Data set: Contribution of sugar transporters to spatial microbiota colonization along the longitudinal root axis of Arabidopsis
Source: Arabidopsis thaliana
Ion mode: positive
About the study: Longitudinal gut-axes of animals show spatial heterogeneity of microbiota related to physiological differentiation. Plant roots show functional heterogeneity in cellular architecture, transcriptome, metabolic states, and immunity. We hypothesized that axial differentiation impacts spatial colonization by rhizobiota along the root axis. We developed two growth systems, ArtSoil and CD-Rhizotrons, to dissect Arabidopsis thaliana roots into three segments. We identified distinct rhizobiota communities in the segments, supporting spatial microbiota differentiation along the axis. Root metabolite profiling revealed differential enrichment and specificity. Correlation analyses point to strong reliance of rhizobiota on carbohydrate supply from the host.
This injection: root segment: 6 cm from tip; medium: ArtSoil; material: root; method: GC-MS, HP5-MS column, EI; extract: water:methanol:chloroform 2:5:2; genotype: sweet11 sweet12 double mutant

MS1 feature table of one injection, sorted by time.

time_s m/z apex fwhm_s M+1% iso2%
1198 235.0 1.3e3 3 - -
1198 475.0 1.3e3 2 51 -
1198 61.0 1.3e3 6 - -
1198 401.0 3.7e3 2 - -
1198 185.0 1.8e3 2 - -
1198 250.9 1.4e3 2 - -
1199 270.1 2.8e3 3 - -
1199 263.0 1.9e3 3 - -
1199 197.0 7.7e3 2 18 -
1200 284.1 3.7e3 2 - -
1200 285.0 1.6e3 2 - -
1201 71.1 2.6e3 2 - -
1201 112.1 1.8e3 2 - -
1201 201.1 5.6e3 2 - -
1201 329.2 3.4e3 2 32 -
1201 213.1 3.3e3 2 - -
1201 97.0 2.9e3 2 - -
1201 111.1 2.8e3 2 - -
1201 145.0 2.8e3 2 - -
1201 247.1 2.5e3 2 - -
1201 159.0 2.5e3 2 - -
1201 95.0 2.4e3 2 - -
1201 70.1 1.7e3 2 - -
1201 82.0 1.6e3 2 - -
1201 313.2 4.0e3 2 30 -
1201 83.0 2.9e3 2 - -
1201 98.0 1.9e3 2 - -
1201 139.1 1.8e3 2 - -
1201 297.2 1.5e3 2 - -
1201 84.0 1.4e3 2 - -
1201 85.0 1.9e3 2 - -
1206 231.1 2.6e3 2 - -
1206 70.0 2.5e3 2 - -
1206 169.1 2.3e3 3 - -
1206 330.2 1.4e3 3 - -
1206 201.1 8.3e3 2 24 -
1206 213.1 4.3e3 2 - -
1206 97.0 3.8e3 3 - -
1206 71.1 3.7e3 3 - -
1206 145.0 3.7e3 2 - -
1206 159.1 3.2e3 2 - -
1206 247.1 3.2e3 2 27 -
1206 98.0 3.2e3 2 - -
1206 113.0 2.8e3 2 - -
1206 172.1 2.3e3 2 - -
1206 72.0 1.5e3 4 - -
1206 154.1 1.4e3 2 - -
1206 110.0 1.3e3 3 - -
1206 313.2 6.8e3 2 28 -
1206 132.0 3.8e3 2 - -
1206 85.0 3.4e3 3 - -
1206 84.0 2.3e3 2 - -
1206 229.1 2.3e3 2 - -
1206 91.0 2.2e3 3 - -
1206 246.1 2.1e3 2 - -
1206 297.2 1.7e3 2 - -
1206 215.1 1.7e3 3 - -
1206 171.0 1.5e3 2 - -
1206 204.1 6.9e3 4 - -
1206 129.1 6.6e3 3 - -
1206 329.2 5.7e3 2 - -
1206 111.1 5.6e3 2 - -
1206 83.1 4.7e3 2 - -
1206 95.1 3.2e3 2 - -
1206 143.0 2.8e3 2 - -
1206 112.1 2.7e3 2 - -
1206 156.0 2.7e3 3 - -
1206 139.1 2.5e3 2 - -
1206 109.0 2.4e3 2 - -
1206 173.0 2.2e3 2 - -
1206 228.1 1.8e3 2 - -
1206 99.0 1.7e3 3 - -
1206 170.0 1.6e3 2 - -
1206 386.3 1.6e3 2 - -
1207 117.0 6.5e3 3 - -
1207 185.0 4.1e3 2 23 -
1207 157.0 2.1e3 3 - -
1207 82.0 1.9e3 2 - -
1207 67.0 1.8e3 5 - -
1207 123.0 1.8e3 2 - -
1207 469.3 1.7e3 2 42 -
1207 367.3 1.6e3 2 36 18
1207 206.0 1.4e3 6 - -
1209 197.0 1.6e3 3 - -
1210 314.0 1.3e3 2 - -
1220 295.1 1.8e3 2 - -
1220 221.0 3.6e3 2 22 27
1226 356.1 2.4e3 1 - -
1226 361.1 2.2e3 2 40 -
1227 399.3 1.6e3 1 38 23
1231 243.1 2.4e3 2 - -
1231 314.1 2.6e3 2 - -
1231 361.1 5.5e3 2 33 20
1231 242.1 4.6e3 2 - -
1231 271.0 1.9e3 1 - -
1231 450.2 1.3e3 2 - -
1232 451.0 1.9e3 2 46 -
1232 355.1 3.4e3 2 30 -
1232 259.1 2.4e3 2 - -
1232 348.1 4.1e3 1 38 18
1234 83.1 5.4e3 2 - -
1234 202.0 1.3e3 4 - -
1234 112.1 1.0e4 2 - -
1234 70.1 8.4e3 2 - -
1234 71.1 8.2e3 2 - -
1234 113.1 5.1e3 2 14 -
1234 98.1 4.3e3 2 - -
1234 84.1 4.0e3 2 - -
1234 97.0 3.5e3 2 - -
1234 139.0 2.8e3 2 19 -
1234 203.1 2.7e3 2 - -
1234 166.0 2.4e3 2 - -
1234 297.2 2.4e3 2 28 -
1234 125.0 2.1e3 2 - -
1234 121.0 1.8e3 2 - -
1234 138.0 1.6e3 1 - -
1234 82.0 1.5e3 2 - -
1234 315.1 1.5e3 2 - -
1234 268.1 1.4e3 2 - -
1235 143.0 3.5e3 2 - -
1235 169.0 2.9e3 2 - -
1235 139.1 2.6e3 2 - -
1235 67.0 1.8e3 3 - -
1235 158.1 1.8e3 2 - -
1235 157.0 1.7e3 5 - -
1235 111.0 1.6e3 2 - -
1235 184.1 1.5e3 2 - -
1235 167.0 1.3e3 2 - -
1235 271.1 2.9e3 2 - -
1235 72.0 1.5e3 3 - -
1235 117.0 4.8e3 2 - -
1235 116.0 2.1e3 2 - -
1235 243.0 1.9e3 2 - -
1235 161.0 1.6e3 2 - -
1235 319.1 1.9e3 2 - -
1235 88.9 1.4e3 19 - -
1240 333.1 1.4e3 2 - -
1240 174.9 1.3e3 2 - -
1240 205.0 5.0e3 2 - -
1240 206.1 2.1e3 2 - -
1240 169.0 2.6e3 2 - -
1240 271.0 1.9e3 2 - -
1240 245.0 1.5e3 2 - -
1240 494.2 1.4e3 2 - -
1243 117.0 7.2e3 2 16 -
1243 361.2 5.4e3 2 - -
1243 132.0 4.4e3 2 - -
1243 206.0 1.3e3 2 - -
1243 425.4 4.1e3 2 40 -
1243 145.0 3.5e3 2 - -
1243 440.4 1.7e3 1 31 -
1243 243.1 1.5e3 2 - -
1244 401.9 1.6e3 2 - -
1244 324.9 2.4e3 2 34 -
1244 295.1 1.0e4 2 33 21
1244 341.0 8.9e3 2 - -
1244 431.1 7.2e3 2 36 16
1244 369.1 5.1e3 2 - -
1244 267.0 5.0e3 2 30 -
1244 327.0 4.0e3 3 34 -
1244 342.0 3.7e3 2 - -
1244 415.0 3.6e3 2 38 -
1244 401.0 3.4e3 2 - -
1244 265.0 2.8e3 2 - -
1244 370.1 2.2e3 2 - -
1244 371.1 1.6e3 1 34 25
1244 399.0 1.6e3 2 - -
1244 503.1 9.7e3 2 47 -
1244 505.1 3.6e3 2 32 19
1244 343.0 2.3e3 2 - -
1244 279.0 1.9e3 2 - -
1244 403.0 1.4e3 2 31 -
1244 339.0 1.4e3 2 - -
1245 162.9 1.4e3 17 - -
1245 417.0 1.3e3 2 33 23
1245 329.0 1.3e3 13 - -
1251 361.1 4.0e3 3 - -
1251 66.9 1.3e3 7 - -
1253 126.0 1.5e3 15 - -
1256 315.0 1.7e3 2 - -
1256 169.0 3.9e3 2 - -
1256 243.1 2.5e3 2 - -
1256 319.1 1.4e3 3 - -
1256 196.0 3.0e3 2 - -
1256 271.0 2.2e3 2 29 30
1259 451.0 1.3e3 2 - -
1260 271.0 1.6e3 2 30 -
1260 361.1 5.5e3 2 34 22
1260 312.1 2.4e3 1 - -
1260 297.0 1.4e3 2 26 -
1263 169.0 2.6e3 2 - -
1263 299.0 3.0e3 2 - -
1263 315.0 2.2e3 2 - -
1266 221.1 3.9e3 2 - -
1266 295.1 1.8e3 2 - -
1267 266.1 1.4e3 2 - -
1267 111.1 5.9e3 2 - -
1267 213.1 4.5e3 2 25 -
1267 247.1 4.5e3 2 26 -
1267 97.0 4.4e3 2 - -
